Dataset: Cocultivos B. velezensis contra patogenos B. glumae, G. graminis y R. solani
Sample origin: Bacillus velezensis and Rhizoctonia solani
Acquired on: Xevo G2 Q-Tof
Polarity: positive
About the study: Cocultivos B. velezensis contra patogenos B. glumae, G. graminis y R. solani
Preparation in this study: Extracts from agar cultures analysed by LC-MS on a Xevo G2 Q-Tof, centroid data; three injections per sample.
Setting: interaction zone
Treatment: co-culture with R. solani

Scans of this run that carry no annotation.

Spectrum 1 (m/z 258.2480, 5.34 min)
[58.0757,5]
[71.0895,24]
[72.0480,76]
[85.1038,10]
[86.0617,8]
[90.0964,6]
[98.0983,5]
[111.0077,5]
[140.0506,12]
[148.0954,13]
[174.0959,6]
[179.0767,22]
[189.1222,6]
[200.9322,6]
[204.1431,6]
[205.1463,6]
[212.0190,16]
[212.2453,61]
[230.2529,100]
[230.2752,9]
[231.2531,20]
[240.2397,60]

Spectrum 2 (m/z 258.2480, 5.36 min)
[140.0595,8]
[142.0696,6]
[183.0259,3]
[185.1142,2]
[188.1159,3]
[204.1466,2]
[212.2442,38]
[216.9388,4]
[218.9383,3]
[219.1263,3]
[229.1130,4]
[230.2514,100]
[231.2484,6]
[240.2454,16]
[242.2434,3]
[247.1287,3]

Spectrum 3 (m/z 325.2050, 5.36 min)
[55.0569,4]
[83.0921,5]
[100.0326,5]
[103.0594,4]
[121.0675,6]
[128.0702,5]
[149.0778,4]
[151.0443,5]
[177.0725,4]
[195.0387,4]
[197.1400,4]
[205.9707,5]
[207.8769,4]
[209.8784,100]
[210.8789,10]
[217.1357,4]
[218.1098,5]
[227.8901,73]
[241.9646,5]
[245.9031,8]
[273.9284,6]
[325.2018,38]

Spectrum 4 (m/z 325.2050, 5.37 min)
[77.0406,4]
[79.0589,4]
[88.0194,5]
[88.9517,4]
[91.0533,7]
[95.0838,3]
[139.9532,4]
[143.0905,4]
[153.0760,4]
[161.1404,4]
[184.0487,6]
[207.8827,6]
[208.8880,4]
[209.8774,100]
[210.8783,7]
[226.2164,4]
[227.8786,13]
[227.8876,29]
[227.8978,17]
[245.9041,8]
[286.2539,6]
[325.2090,36]

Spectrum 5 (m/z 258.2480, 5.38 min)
[69.0790,5]
[71.0884,10]
[72.0489,84]
[74.0660,4]
[85.1057,11]
[86.0630,7]
[89.9448,4]
[94.0383,19]
[119.0835,5]
[140.0572,5]
[147.1226,5]
[155.0699,10]
[188.1125,5]
[202.0838,7]
[212.2401,39]
[213.2380,7]
[213.2480,11]
[217.1017,10]
[228.1000,6]
[230.2547,100]
[240.2391,39]
[242.2500,8]

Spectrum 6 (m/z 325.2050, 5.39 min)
[78.0524,9]
[85.9839,7]
[92.0627,22]
[93.0763,11]
[99.1059,7]
[115.0825,10]
[133.0736,8]
[136.0266,7]
[151.9097,7]
[155.9510,8]
[209.8774,100]
[209.9026,8]
[210.8830,20]
[215.0315,14]
[224.8504,7]
[227.8870,61]
[245.9060,18]
[253.1418,29]
[254.1548,7]
[254.2344,9]
[265.0953,7]
[325.2086,54]

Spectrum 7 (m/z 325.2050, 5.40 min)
[91.0583,5]
[92.0601,8]
[98.9810,7]
[105.0723,8]
[115.0587,9]
[121.0653,17]
[131.0852,8]
[136.0220,5]
[136.1156,7]
[142.0795,7]
[144.0611,5]
[198.9321,5]
[205.0901,5]
[209.8793,100]
[210.8891,7]
[225.9246,5]
[227.8976,15]
[233.1825,6]
[241.1036,6]
[245.9024,23]
[246.8958,7]
[325.2029,20]

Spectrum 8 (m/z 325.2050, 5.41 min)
[91.0548,12]
[92.0587,6]
[93.0731,12]
[97.1043,8]
[108.0496,21]
[116.0564,7]
[129.0791,6]
[131.0940,12]
[145.1057,7]
[148.0290,7]
[165.0358,6]
[171.1147,6]
[193.9361,6]
[207.0852,6]
[207.8887,9]
[209.8825,100]
[210.8759,15]
[225.8938,18]
[227.8897,32]
[250.2314,8]
[250.9092,10]
[325.2093,8]

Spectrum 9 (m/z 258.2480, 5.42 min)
[57.0729,22]
[71.0850,10]
[72.0423,27]
[72.0482,100]
[84.0779,6]
[85.1008,16]
[86.0634,10]
[105.0754,7]
[120.9467,6]
[128.0614,6]
[150.0280,15]
[152.0873,6]
[188.1152,6]
[203.1175,9]
[204.1376,9]
[212.2416,36]
[213.2339,7]
[230.2564,81]
[231.2648,15]
[240.2387,29]
[241.2417,12]
[245.1222,9]

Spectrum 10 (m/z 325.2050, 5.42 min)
[79.0573,15]
[81.0710,5]
[91.0582,100]
[92.0585,13]
[98.0994,8]
[109.0987,5]
[115.0542,4]
[117.0743,12]
[127.0555,13]
[131.0740,5]
[138.9749,4]
[141.0768,5]
[154.0319,6]
[171.1257,7]
[192.0971,4]
[209.8660,37]
[209.8802,77]
[210.8798,32]
[227.8827,32]
[228.0338,5]
[245.8996,14]
[287.2541,5]

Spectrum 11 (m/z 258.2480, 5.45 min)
[71.0871,21]
[72.0480,89]
[85.1078,13]
[100.0783,5]
[116.0667,6]
[117.0686,5]
[120.0903,6]
[147.0810,6]
[156.0835,5]
[158.9569,5]
[168.0462,6]
[177.0708,5]
[179.9153,5]
[188.1130,5]
[191.0895,10]
[192.0890,5]
[212.2439,44]
[213.2511,9]
[230.2540,100]
[231.2556,11]
[240.2373,57]
[241.2433,8]

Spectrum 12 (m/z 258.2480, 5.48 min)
[57.0729,7]
[71.0869,44]
[72.0471,94]
[73.0325,6]
[79.0576,5]
[85.1056,21]
[86.0698,5]
[97.1070,5]
[130.0860,5]
[143.0916,6]
[146.0663,6]
[160.0829,6]
[184.9566,4]
[211.1081,6]
[212.2390,50]
[229.1075,5]
[230.2542,100]
[231.2593,8]
[240.2373,59]
[241.2249,4]
[241.2387,8]
[255.0936,5]

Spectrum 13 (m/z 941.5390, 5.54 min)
[941.5396,100]

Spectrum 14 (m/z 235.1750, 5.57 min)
[77.0444,6]
[91.0593,20]
[92.9677,6]
[95.0508,13]
[95.0950,8]
[104.9637,6]
[107.0539,11]
[116.0653,8]
[118.0857,7]
[121.0320,9]
[123.0461,8]
[132.9031,11]
[136.0838,8]
[138.9653,12]
[149.9325,6]
[153.8647,13]
[164.0868,6]
[169.0726,6]
[179.1126,100]
[181.1071,16]
[181.1682,10]
[187.9083,6]

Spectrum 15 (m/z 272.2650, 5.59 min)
[71.0886,4]
[85.1035,3]
[85.1132,2]
[86.0642,6]
[87.0465,12]
[140.0502,3]
[179.1146,3]
[197.1362,3]
[212.2444,36]
[213.2453,4]
[230.2548,100]
[231.2444,3]
[231.2556,9]
[231.2642,2]
[235.1759,2]
[254.2527,7]
[254.2919,3]
[264.9505,2]

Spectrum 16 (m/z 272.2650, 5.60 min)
[86.0653,2]
[87.0498,6]
[97.9718,2]
[132.9091,3]
[212.2409,33]
[213.2476,5]
[230.2538,100]
[231.2556,14]
[254.2537,6]

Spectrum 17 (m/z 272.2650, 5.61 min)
[85.1057,5]
[87.0460,10]
[179.0886,2]
[179.1134,3]
[212.2445,21]
[213.2481,6]
[230.2543,100]
[231.2563,12]
[254.2542,8]

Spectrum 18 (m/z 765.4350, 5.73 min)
[111.0437,1]
[156.0808,1]
[199.0997,3]
[214.1212,1]
[243.1234,1]
[271.1552,3]
[273.1448,1]
[287.1493,2]
[292.0969,2]
[303.1570,2]
[331.1793,4]
[347.1534,3]
[347.1812,2]
[419.2210,2]
[431.2832,2]
[435.2254,2]
[435.2478,1]
[463.2571,2]
[531.3314,3]
[728.2597,1]
[763.8338,2]
[765.4297,100]

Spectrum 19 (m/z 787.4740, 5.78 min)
[87.0488,5]
[89.0632,20]
[91.0534,5]
[105.0739,100]
[106.0763,15]
[121.0690,8]
[129.0752,4]
[131.0901,7]
[133.0906,18]
[134.0951,3]
[147.0861,9]
[149.1013,2]
[162.1017,2]
[225.1337,18]
[226.1340,11]
[249.1351,2]
[252.1454,2]
[267.1532,3]
[272.1427,3]
[301.1720,4]
[330.0878,4]

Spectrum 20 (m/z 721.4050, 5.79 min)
[111.0466,1]
[139.0844,1]
[140.1139,2]
[142.0615,1]
[155.0744,2]
[156.0790,3]
[157.0838,1]
[167.0893,1]
[170.0987,2]
[184.1133,2]
[186.0935,1]
[199.1038,2]
[215.0952,1]
[238.2009,2]
[303.1477,1]
[317.2062,2]
[347.1777,2]
[375.1945,2]
[376.2098,2]
[391.2028,2]
[601.1820,1]
[721.4044,100]

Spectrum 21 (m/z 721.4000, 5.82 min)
[141.0552,2]
[142.0551,3]
[155.0705,14]
[156.0791,2]
[169.0800,2]
[189.0753,3]
[199.0969,4]
[200.1069,2]
[214.1251,5]
[218.1087,3]
[227.1372,2]
[244.1299,2]
[271.1428,2]
[287.1490,5]
[375.1921,12]
[391.2023,2]
[481.0716,2]
[565.5215,3]
[578.0479,8]
[588.3809,2]
[648.3960,2]
[721.4073,100]

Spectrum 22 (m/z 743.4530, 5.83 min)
[79.0566,3]
[80.0666,4]
[87.0460,4]
[89.0636,24]
[103.0620,3]
[105.0742,100]
[106.0769,11]
[119.0549,3]
[121.0584,5]
[121.0692,17]
[122.0743,4]
[131.0884,3]
[133.0878,16]
[147.0886,11]
[149.1029,4]
[195.1248,3]
[225.1304,20]
[233.1397,3]
[245.1254,3]
[249.1391,3]
[438.1986,3]
[523.2741,3]

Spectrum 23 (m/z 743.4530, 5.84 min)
[77.0404,7]
[79.0571,4]
[88.0485,4]
[89.0632,23]
[91.0554,3]
[93.0735,3]
[103.0593,6]
[105.0737,100]
[106.0779,11]
[117.0930,4]
[121.0696,14]
[131.0888,8]
[133.0639,3]
[133.0884,14]
[147.0848,8]
[165.0928,4]
[209.1333,6]
[225.1341,31]
[226.1345,5]
[248.1874,4]
[252.1605,4]
[606.7185,7]

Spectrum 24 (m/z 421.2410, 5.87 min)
[74.0640,4]
[91.0576,14]
[106.0746,4]
[120.9678,11]
[140.0732,4]
[141.0936,23]
[146.9854,100]
[147.0168,5]
[164.9967,4]
[176.1123,5]
[196.1369,4]
[202.1332,6]
[203.0494,17]
[205.0664,5]
[211.1494,4]
[221.0604,35]
[222.0625,9]
[225.1284,5]
[247.0849,4]
[321.1458,5]
[322.1579,6]
[327.3579,6]

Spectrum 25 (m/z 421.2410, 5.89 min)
[112.9993,6]
[141.0925,20]
[146.9877,100]
[156.0859,6]
[158.0947,6]
[176.9302,9]
[184.0914,11]
[187.0703,7]
[193.0946,7]
[195.0928,7]
[207.0037,8]
[207.1024,7]
[221.0611,40]
[222.0775,7]
[225.0778,7]
[250.0878,11]
[278.1169,7]
[278.1344,8]
[321.1534,24]
[340.0831,7]
[345.8257,8]
[347.8283,24]

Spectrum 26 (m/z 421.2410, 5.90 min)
[91.0594,5]
[95.0903,7]
[101.0695,4]
[107.0894,6]
[113.0614,5]
[119.0898,4]
[120.9686,8]
[141.0772,4]
[141.0947,11]
[146.9850,100]
[147.0082,9]
[156.0999,9]
[168.0760,5]
[203.0507,16]
[209.1458,3]
[221.0634,33]
[237.1717,4]
[247.0712,6]
[318.8649,3]
[321.1609,7]
[348.8394,5]
[421.2389,6]

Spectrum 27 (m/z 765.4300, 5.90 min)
[130.0615,1]
[155.0704,1]
[184.1075,1]
[199.1031,1]
[200.0993,1]
[259.1243,1]
[331.1768,1]
[391.2206,1]
[419.2393,2]
[435.2363,1]
[512.5349,1]
[765.4308,100]

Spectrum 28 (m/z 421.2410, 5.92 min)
[81.0755,31]
[109.0621,16]
[119.0905,7]
[120.0855,13]
[120.0986,6]
[121.0689,6]
[133.1002,6]
[141.0920,23]
[146.9863,100]
[162.0520,7]
[185.1074,7]
[185.1415,7]
[190.0841,7]
[204.0465,7]
[221.0624,53]
[223.0608,6]
[229.9516,6]
[241.0090,7]
[302.1129,6]
[320.2610,13]
[321.1499,22]
[379.2501,8]

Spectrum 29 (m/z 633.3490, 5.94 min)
[111.0446,12]
[127.0361,2]
[142.0646,2]
[153.1628,3]
[155.0728,7]
[156.0756,6]
[170.0985,2]
[173.0618,2]
[173.1470,2]
[186.0887,2]
[199.0991,2]
[199.1092,3]
[215.0941,3]
[216.0958,2]
[271.1556,2]
[287.1548,9]
[303.1425,3]
[331.1801,2]
[437.2662,8]
[527.7194,2]
[547.3600,2]
[633.3521,100]

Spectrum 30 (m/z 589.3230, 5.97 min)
[77.0441,2]
[83.0146,2]
[98.0340,3]
[111.0457,2]
[112.0527,8]
[113.0622,2]
[127.0409,4]
[142.0628,6]
[143.1693,2]
[155.0727,11]
[171.0676,14]
[172.0698,2]
[186.0826,2]
[199.1028,2]
[200.1181,2]
[215.0941,2]
[215.1527,2]
[243.1313,5]
[250.1635,1]
[259.1201,6]
[379.2079,1]
[589.3247,100]

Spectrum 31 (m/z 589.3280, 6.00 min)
[95.0922,5]
[98.0362,6]
[112.0553,4]
[125.0532,2]
[142.0664,14]
[155.0734,14]
[156.0862,5]
[171.0674,11]
[197.0846,3]
[199.0952,4]
[200.1052,3]
[215.0916,3]
[216.2424,4]
[229.1308,3]
[243.1287,5]
[248.1210,6]
[259.1171,3]
[287.1556,3]
[289.1633,3]
[335.1588,3]
[450.1681,5]
[589.3286,100]

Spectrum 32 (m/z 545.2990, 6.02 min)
[84.0460,3]
[84.0526,3]
[98.0381,6]
[111.0439,15]
[127.0416,7]
[133.1148,3]
[156.0760,5]
[166.0864,3]
[177.1342,3]
[184.2149,11]
[186.0942,5]
[199.1075,5]
[202.1690,3]
[215.0834,7]
[343.1361,3]
[349.1683,5]
[359.0846,6]
[364.1962,3]
[374.2423,2]
[440.2003,4]
[441.2348,5]
[545.2969,100]

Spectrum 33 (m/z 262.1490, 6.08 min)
[145.0678,3]
[146.1009,4]
[147.0723,3]
[160.1179,2]
[173.0897,4]
[186.0965,13]
[187.1034,15]
[188.1112,5]
[202.1283,3]
[203.1348,21]
[205.0777,2]
[206.0868,5]
[232.1032,15]
[246.1181,100]
[247.1236,30]
[248.1270,4]
[262.1504,29]

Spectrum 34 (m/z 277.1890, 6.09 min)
[105.0755,4]
[115.0586,5]
[123.0489,7]
[129.0750,3]
[131.0895,4]
[133.9145,8]
[135.0862,10]
[149.9113,6]
[150.9205,5]
[153.0704,5]
[159.0871,7]
[159.1224,3]
[163.0781,12]
[177.0952,3]
[179.1117,100]
[180.1148,11]
[201.1305,5]
[217.1636,9]
[218.1703,5]
[219.1441,10]
[235.1745,92]
[236.1779,8]

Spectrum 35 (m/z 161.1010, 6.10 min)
[77.0425,33]
[78.0485,8]
[91.0560,40]
[102.0522,11]
[103.0582,60]
[104.0159,7]
[105.0725,59]
[105.0803,16]
[106.0778,6]
[107.0543,10]
[115.0571,40]
[116.0667,23]
[117.0759,30]
[121.0679,49]
[127.0580,42]
[128.0635,35]
[129.0698,5]
[131.0516,100]
[132.0595,11]
[133.1030,9]
[145.0682,65]
[146.0763,46]

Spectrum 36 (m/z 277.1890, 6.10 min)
[91.0578,9]
[95.0536,6]
[107.0521,10]
[107.0881,7]
[117.0759,5]
[119.0875,7]
[123.0493,8]
[129.0751,6]
[131.0888,13]
[132.9107,6]
[133.9151,12]
[150.9187,9]
[159.0803,6]
[163.0787,12]
[167.9206,5]
[177.0998,5]
[179.1121,100]
[180.1113,9]
[189.1334,5]
[219.1433,20]
[235.1771,77]
[236.1814,13]

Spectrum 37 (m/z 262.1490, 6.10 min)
[145.0693,4]
[145.0951,3]
[146.0662,5]
[146.1030,5]
[160.1177,3]
[172.0835,2]
[186.0956,20]
[187.1048,11]
[188.1108,4]
[202.1320,3]
[203.1353,16]
[205.0760,3]
[206.0852,2]
[232.1024,16]
[246.1188,100]
[247.1252,31]
[248.1256,5]
[262.1509,28]

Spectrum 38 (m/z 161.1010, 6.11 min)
[77.0423,28]
[79.0571,6]
[80.0584,6]
[91.0578,37]
[102.0516,8]
[103.0574,44]
[105.0735,42]
[115.0570,29]
[116.0646,10]
[117.0734,31]
[118.0780,8]
[121.0675,53]
[126.0449,5]
[127.0569,23]
[128.0641,48]
[131.0532,100]
[132.0603,18]
[133.1060,8]
[143.0888,5]
[145.0681,49]
[146.0772,54]
[147.0761,5]

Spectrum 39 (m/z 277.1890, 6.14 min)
[93.0709,9]
[123.0459,12]
[132.9096,58]
[133.9153,100]
[143.0890,12]
[144.0949,16]
[149.9109,46]
[150.9204,33]
[150.9308,9]
[151.9289,12]
[159.1196,17]
[163.0799,28]
[167.9206,52]
[168.9342,10]
[179.1119,71]
[179.2299,9]
[180.1199,20]
[185.9194,12]
[201.0479,9]
[217.1657,12]
[219.1333,12]
[235.1738,31]

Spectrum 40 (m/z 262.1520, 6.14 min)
[105.0742,8]
[129.0737,5]
[144.0889,5]
[145.0698,6]
[146.0884,8]
[160.0810,7]
[172.0809,5]
[173.0912,10]
[186.0946,24]
[186.1462,6]
[187.1035,5]
[188.1140,7]
[191.0105,4]
[194.0582,6]
[203.1367,24]
[204.1400,6]
[206.0861,6]
[232.1066,22]
[233.1080,8]
[246.1184,100]
[247.1258,41]
[262.1502,60]

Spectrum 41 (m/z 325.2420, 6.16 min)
[91.0516,3]
[103.0558,4]
[128.1168,3]
[199.9294,4]
[207.0590,3]
[207.8832,10]
[209.8764,100]
[210.8788,10]
[210.8921,4]
[216.1030,3]
[216.9413,3]
[227.8902,36]
[228.8975,3]
[229.0929,10]
[230.2584,3]
[241.1061,3]
[245.8931,11]
[245.9070,4]
[251.9086,4]
[262.1607,6]
[267.0127,4]
[269.0229,3]

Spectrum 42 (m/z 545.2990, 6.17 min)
[83.0100,5]
[98.0312,7]
[111.0406,3]
[111.0490,7]
[125.0555,3]
[127.0405,13]
[155.0612,6]
[156.0785,13]
[157.0944,3]
[161.0985,6]
[175.0329,7]
[199.0972,7]
[215.0972,3]
[233.1032,3]
[251.0542,4]
[291.1354,3]
[349.1700,5]
[376.0845,5]
[406.1582,4]
[441.2397,5]
[442.2371,4]
[545.2964,100]

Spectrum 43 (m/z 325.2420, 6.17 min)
[99.0483,4]
[128.0657,4]
[133.9116,12]
[137.0671,4]
[178.9322,4]
[183.9445,4]
[192.1135,4]
[192.8725,6]
[198.9375,4]
[207.8844,9]
[209.8829,100]
[210.8816,10]
[218.9279,5]
[222.1401,5]
[225.8836,7]
[226.8944,4]
[227.8893,27]
[228.8896,4]
[245.8979,4]
[286.9188,5]
[288.0783,11]

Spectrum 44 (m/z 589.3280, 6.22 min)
[110.1164,26]
[118.0917,45]
[121.0654,37]
[127.0441,25]
[131.0366,51]
[153.0822,26]
[169.1030,31]
[171.0683,100]
[199.1476,26]
[204.0606,44]
[227.1273,36]
[243.1246,97]
[259.1368,35]
[265.1007,38]
[265.2242,52]
[291.1498,25]
[300.1030,26]
[337.0378,24]
[417.1299,38]
[419.1108,28]
[487.7562,30]
[527.4925,81]

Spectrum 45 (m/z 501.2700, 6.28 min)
[106.0542,5]
[112.0556,5]
[126.0958,5]
[144.0644,5]
[148.9977,5]
[162.1202,4]
[169.1067,5]
[172.1210,4]
[187.8414,5]
[224.1080,4]
[233.1002,8]
[245.0290,6]
[270.8599,5]
[293.1009,4]
[293.2008,5]
[305.1487,10]
[373.1679,8]
[396.1932,15]
[414.8535,6]
[425.8015,16]
[488.2509,6]
[501.2693,100]

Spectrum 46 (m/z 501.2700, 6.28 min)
[81.0749,8]
[84.0841,6]
[106.0788,7]
[107.0471,13]
[111.0440,11]
[120.0799,6]
[127.0433,7]
[145.0528,8]
[158.0840,6]
[165.0568,8]
[168.1041,6]
[172.1234,6]
[176.1270,7]
[210.1264,7]
[216.0698,6]
[216.0991,7]
[230.2670,9]
[291.1477,7]
[292.9926,6]
[346.1802,7]
[382.1765,7]
[501.2714,100]

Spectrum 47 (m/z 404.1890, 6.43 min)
[80.0625,4]
[91.0574,7]
[95.0959,8]
[103.0570,100]
[105.0717,19]
[107.0536,23]
[131.0534,9]
[131.1360,5]
[132.0846,14]
[148.1257,4]
[154.0677,6]
[178.0884,19]
[183.1196,7]
[210.1353,27]
[211.1430,6]
[228.1452,12]
[229.1511,5]
[256.1368,5]
[257.1388,4]
[284.2757,7]
[320.0075,5]
[343.0793,4]

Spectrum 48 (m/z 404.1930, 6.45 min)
[74.0642,4]
[79.0561,22]
[91.0554,29]
[93.0693,4]
[102.0608,5]
[103.0570,100]
[104.0618,12]
[106.0539,12]
[107.0523,13]
[129.0781,5]
[131.0526,13]
[132.0825,5]
[135.1785,4]
[154.0665,8]
[155.0793,9]
[169.1082,4]
[193.1095,5]
[195.1003,12]
[210.1310,27]
[228.1421,8]
[256.1389,9]
[341.1663,7]

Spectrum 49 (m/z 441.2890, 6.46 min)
[97.0287,68]
[97.0590,29]
[109.0509,29]
[117.0756,32]
[119.0491,29]
[119.0894,52]
[121.0832,29]
[123.1159,32]
[131.0619,30]
[133.1030,32]
[143.0906,69]
[151.0654,28]
[156.1031,30]
[161.1109,69]
[166.0842,55]
[173.1455,30]
[193.0924,74]
[208.1256,30]
[225.0179,32]
[277.8331,30]
[330.8211,52]
[347.8178,100]

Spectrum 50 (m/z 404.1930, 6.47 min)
[69.0757,4]
[77.0438,7]
[79.0587,11]
[79.0723,6]
[80.0600,4]
[91.0575,11]
[103.0568,100]
[104.0629,5]
[105.0731,3]
[107.0538,5]
[130.0775,9]
[131.0504,22]
[132.0839,12]
[168.0940,4]
[178.0841,5]
[183.1195,5]
[210.0135,3]
[210.1315,14]
[211.1376,6]
[228.1503,16]
[238.1238,8]
[256.1424,11]

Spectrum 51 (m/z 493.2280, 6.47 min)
[81.0730,32]
[95.0464,37]
[103.0537,53]
[105.0750,60]
[120.1272,65]
[132.0990,32]
[133.0685,86]
[133.0958,51]
[141.0842,55]
[145.1027,100]
[180.1004,47]
[191.1460,33]
[195.1266,75]
[209.1354,53]
[280.8530,33]
[305.8520,77]
[322.8524,59]
[358.3125,32]
[359.3307,36]
[360.2483,32]
[389.2130,75]
[389.2400,70]

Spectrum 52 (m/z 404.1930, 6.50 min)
[77.0416,11]
[79.0574,28]
[84.0448,8]
[91.0569,17]
[93.0736,7]
[103.0571,100]
[104.0598,17]
[105.0734,13]
[106.0571,9]
[107.0517,33]
[128.0655,6]
[129.0765,6]
[132.0874,8]
[141.0747,10]
[154.0745,6]
[183.1239,5]
[194.0985,10]
[210.1292,5]
[210.1378,8]
[211.1308,11]
[228.1436,24]
[256.1366,23]

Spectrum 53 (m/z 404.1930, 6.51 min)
[60.0725,10]
[77.0417,11]
[91.0565,7]
[93.0761,5]
[103.0583,100]
[107.0540,22]
[115.0465,5]
[129.0710,11]
[132.0877,14]
[141.0728,7]
[149.0741,7]
[176.8471,5]
[183.1266,10]
[184.1293,8]
[193.1078,7]
[194.1044,6]
[210.1342,27]
[228.1455,26]
[238.1329,5]
[256.1447,10]
[323.1080,5]
[347.8257,6]

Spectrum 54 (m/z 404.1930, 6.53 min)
[77.0437,14]
[79.0612,10]
[91.0590,12]
[103.0591,100]
[107.0517,20]
[109.1027,8]
[129.0766,7]
[131.0560,11]
[132.0894,12]
[153.0578,14]
[178.0813,8]
[182.1003,10]
[183.1248,9]
[193.1084,8]
[194.0944,12]
[195.1099,22]
[210.1187,19]
[210.1305,16]
[210.1387,18]
[228.1427,20]
[256.1443,20]
[257.1477,9]

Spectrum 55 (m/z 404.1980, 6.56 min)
[77.0421,14]
[79.0589,14]
[91.0584,12]
[103.0572,100]
[104.0581,7]
[107.0544,21]
[131.0544,14]
[132.0900,14]
[141.0760,8]
[154.0770,8]
[155.0912,11]
[168.0835,25]
[170.1058,8]
[178.0845,14]
[179.0778,8]
[181.0930,11]
[183.1201,16]
[210.1325,32]
[228.1446,30]
[232.8355,7]
[256.1408,28]
[257.1545,7]

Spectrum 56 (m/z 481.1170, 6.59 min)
[179.9952,5]
[209.1149,8]
[220.9830,6]
[221.9972,6]
[222.9409,9]
[223.9574,11]
[250.9537,11]
[251.9631,8]
[252.9645,17]
[291.9673,15]
[292.9822,62]
[293.9863,31]
[305.9940,17]
[307.0008,5]
[307.9866,8]
[309.0635,6]
[363.8630,5]
[376.0701,100]
[377.0425,8]
[377.0743,14]
[378.0710,9]
[390.2580,5]

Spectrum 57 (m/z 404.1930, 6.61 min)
[77.0435,13]
[79.0582,16]
[88.0456,6]
[91.0595,12]
[93.0739,6]
[103.0584,100]
[104.0593,12]
[107.0555,7]
[118.0675,5]
[129.0796,6]
[131.0459,7]
[131.0552,11]
[132.0837,14]
[141.0727,8]
[169.0939,7]
[195.1149,8]
[210.1319,21]
[211.1357,7]
[228.1448,22]
[238.1269,6]
[256.1373,17]
[261.1135,12]

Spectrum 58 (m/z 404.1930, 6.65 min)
[77.0407,7]
[103.0577,100]
[106.0502,13]
[107.0437,5]
[109.0307,5]
[115.0606,6]
[130.0403,4]
[131.0529,7]
[132.0859,13]
[143.0846,5]
[148.1297,5]
[153.0629,7]
[154.9630,9]
[156.0871,14]
[169.1010,21]
[180.0875,6]
[196.1181,6]
[210.1350,48]
[228.1458,10]
[238.1282,9]
[256.1390,13]
[265.2702,8]

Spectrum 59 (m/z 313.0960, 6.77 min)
[59.9875,13]
[73.0680,17]
[77.0438,6]
[88.0468,5]
[93.0753,8]
[100.0768,3]
[106.0933,4]
[107.0533,100]
[107.1259,3]
[112.9551,6]
[113.0250,9]
[116.0583,12]
[121.1001,3]
[131.0933,6]
[138.9725,4]
[146.1100,3]
[154.0558,13]
[157.1095,4]
[172.1240,9]
[180.0012,4]
[183.0422,5]
[198.9333,8]

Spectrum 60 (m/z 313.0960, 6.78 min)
[73.0676,18]
[77.0364,5]
[77.0450,5]
[78.0452,10]
[91.0030,5]
[91.0512,3]
[106.0904,13]
[107.0516,100]
[108.0586,5]
[112.9943,3]
[116.0569,20]
[130.1618,5]
[135.1211,3]
[146.0599,7]
[193.8663,4]
[201.1088,10]
[209.8814,7]
[211.8968,3]
[212.8872,4]
[229.8833,5]
[278.8919,5]
[299.1427,4]

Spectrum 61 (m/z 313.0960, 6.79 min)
[57.0706,3]
[70.0701,3]
[73.0688,21]
[77.0427,8]
[78.0462,3]
[81.0685,3]
[88.0787,7]
[95.0915,3]
[107.0531,100]
[108.0514,8]
[116.0556,24]
[157.1029,3]
[172.1182,6]
[173.9625,3]
[185.0852,4]
[206.1051,5]
[206.1224,4]
[207.1029,3]
[209.8811,4]
[215.1781,3]
[231.0134,4]
[247.8989,3]

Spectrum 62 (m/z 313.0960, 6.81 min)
[55.0516,7]
[56.0614,5]
[72.9445,4]
[73.0671,37]
[74.0757,5]
[75.0269,5]
[77.0408,22]
[96.0683,11]
[96.0882,6]
[96.9627,6]
[103.0803,6]
[107.0532,100]
[108.0549,4]
[108.0847,5]
[111.0489,4]
[116.0564,19]
[120.0893,6]
[129.0589,6]
[207.8872,7]
[208.1075,5]
[230.8813,5]
[256.9478,6]

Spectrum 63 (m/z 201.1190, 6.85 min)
[129.0405,44]
[132.0607,46]
[136.0896,46]
[140.9574,62]
[142.0745,100]
[147.0843,66]
[168.0646,56]
[189.0693,50]
